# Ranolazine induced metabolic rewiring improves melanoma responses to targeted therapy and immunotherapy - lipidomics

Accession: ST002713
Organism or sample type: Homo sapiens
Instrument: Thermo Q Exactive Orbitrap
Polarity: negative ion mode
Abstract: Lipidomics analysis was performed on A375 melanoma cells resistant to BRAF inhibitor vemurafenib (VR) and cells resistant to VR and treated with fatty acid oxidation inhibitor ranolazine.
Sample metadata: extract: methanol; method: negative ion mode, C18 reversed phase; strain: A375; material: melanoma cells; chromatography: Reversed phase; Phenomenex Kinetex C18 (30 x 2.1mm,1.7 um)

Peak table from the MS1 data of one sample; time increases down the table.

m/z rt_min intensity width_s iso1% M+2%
246.1248 0.15 6.3e3 3 - -
163.0392 0.15 5.9e3 6 - -
283.2808 0.16 6.2e3 3 - -
200.0926 0.16 5.9e3 5 - -
239.0672 0.16 5.4e3 3 - -
161.0348 0.17 6.8e3 7 - -
141.0546 0.17 1.3e4 4 - -
656.9973 0.32 1.8e5 5 - -
209.0039 0.32 1.6e5 5 - -
141.0521 0.34 1.6e5 7 - -
168.0018 0.39 1.8e5 5 - -
141.0332 0.39 4.4e4 3 - -
326.9187 0.39 3.3e4 3 - -
176.9351 0.40 5.1e4 10 - -
317.9767 0.41 6.1e4 18 - -
399.9797 0.41 5.8e4 9 - -
398.9819 0.41 5.6e4 9 - -
162.8925 0.41 5.3e4 39 - -
145.0971 0.41 3.6e4 16 - -
276.9411 0.44 1.7e4 24 - -
374.9378 0.44 1.8e4 4 - -
174.8863 0.46 2.0e4 5 - -
505.9886 0.46 1.2e4 2 - -
298.9431 0.46 4.8e4 8 - -
316.9791 0.46 4.8e4 19 - -
213.9258 0.46 2.7e4 7 - -
166.0977 0.46 1.6e4 28 - -
211.9288 0.48 7.6e4 9 - -
194.9052 0.48 5.9e4 4 - -
192.9580 0.48 5.0e4 9 - -
160.9344 0.48 3.8e4 7 - -
283.0288 0.48 2.7e4 12 - -
351.2179 0.48 2.5e4 8 - -
159.9382 0.48 1.9e4 6 - -
189.8632 0.48 1.6e4 5 - -
176.9802 0.48 1.6e4 6 - -
188.8654 0.48 1.4e4 4 - -
143.0225 0.48 1.2e4 4 - -
141.0100 0.48 7.9e4 4 - -
210.9309 0.48 5.5e4 9 - -
